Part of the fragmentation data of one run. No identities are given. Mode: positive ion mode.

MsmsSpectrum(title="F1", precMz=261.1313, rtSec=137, ms2=[(84.958,4),(115.960,9),(129.074,11),(148.941,7),(150.979,6),(173.856,8),(182.982,5),(185.933,5),(189.994,11),(201.042,10),(216.012,4),(216.929,6),(236.952,7),(261.131,100)])

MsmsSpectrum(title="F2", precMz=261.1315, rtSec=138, ms2=[(84.078,5),(84.935,6),(110.058,5),(112.086,5),(114.065,6),(116.965,5),(128.964,8),(130.059,6),(139.034,7),(139.942,7),(166.982,7),(174.988,6),(175.080,5),(197.940,6),(206.114,5),(225.889,6),(239.989,5),(261.130,100)])

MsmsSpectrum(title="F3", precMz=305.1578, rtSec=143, ms2=[(95.979,11),(116.978,9),(123.090,12),(136.062,10),(144.067,12),(177.956,9),(199.067,10),(223.946,12),(231.107,8),(234.900,10),(237.028,8),(244.912,10),(245.927,8),(246.917,10),(267.192,12),(276.890,12),(303.193,8),(305.157,100)])

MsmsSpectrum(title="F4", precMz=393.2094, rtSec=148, ms2=[(156.894,10),(166.991,9),(190.966,11),(201.043,13),(203.075,8),(226.894,11),(246.924,9),(248.973,12),(280.108,8),(304.905,13),(305.889,11),(308.813,11),(315.179,10),(337.006,8),(337.339,14),(353.933,8),(362.924,8),(393.210,100)])

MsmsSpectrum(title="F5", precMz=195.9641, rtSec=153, ms2=[(86.963,10),(91.059,33),(107.049,58),(107.952,9),(108.052,16),(113.938,6),(114.035,13),(116.909,10),(119.947,10),(133.029,9),(135.044,100),(136.050,13),(138.056,8),(140.990,7),(154.071,7),(167.001,10),(170.918,8),(180.067,11)])

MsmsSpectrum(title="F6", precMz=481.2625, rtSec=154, ms2=[(112.075,5),(152.069,5),(169.091,5),(174.056,6),(228.949,5),(234.073,6),(265.022,5),(268.851,5),(271.022,6),(272.093,5),(300.176,5),(314.000,7),(355.906,5),(363.027,5),(435.967,5),(462.686,5),(478.309,5),(481.264,100)])

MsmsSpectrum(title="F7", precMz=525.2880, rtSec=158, ms2=[(129.107,8),(158.968,6),(164.920,9),(204.014,11),(226.156,6),(228.009,9),(230.108,7),(259.060,7),(261.999,7),(268.896,6),(320.974,6),(330.874,9),(337.000,9),(350.663,9),(447.763,6),(489.808,6),(492.226,6),(525.286,100)])

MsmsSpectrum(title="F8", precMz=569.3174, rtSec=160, ms2=[(80.952,11),(86.100,11),(149.029,15),(157.084,9),(158.906,10),(168.949,12),(170.859,9),(190.917,10),(243.057,15),(247.142,11),(302.152,9),(310.944,11),(347.149,11),(352.131,10),(395.150,12),(412.838,12),(493.080,11),(569.323,100)])

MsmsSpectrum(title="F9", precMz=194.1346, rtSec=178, ms2=[(98.974,6),(102.968,6),(107.049,96),(108.051,17),(135.043,100),(136.046,7),(139.992,9),(142.971,8),(170.916,5)])

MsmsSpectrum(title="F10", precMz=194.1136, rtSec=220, ms2=[(79.982,7),(82.989,4),(84.960,5),(90.976,5),(105.045,5),(107.048,62),(108.051,7),(132.006,6),(135.044,100),(136.044,17),(137.051,5),(139.005,5),(145.901,5),(146.960,5),(149.932,7),(153.034,5),(154.925,9),(176.018,5)])

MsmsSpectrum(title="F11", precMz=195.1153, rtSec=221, ms2=[(91.047,7),(98.060,5),(107.047,22),(121.063,6),(131.930,8),(131.951,6),(135.044,100),(136.045,6),(147.061,6),(151.120,7),(153.114,8),(170.917,6)])

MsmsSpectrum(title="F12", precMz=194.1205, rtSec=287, ms2=[(76.931,6),(79.054,9),(98.059,4),(98.990,7),(100.993,6),(107.048,56),(108.052,5),(135.043,100),(136.045,10),(136.953,7),(137.048,5),(149.013,5)])

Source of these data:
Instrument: maXis
Sample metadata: method: polar C18 reverse phase, positive ESI, maXis Q-ToF; run type: blank
Title: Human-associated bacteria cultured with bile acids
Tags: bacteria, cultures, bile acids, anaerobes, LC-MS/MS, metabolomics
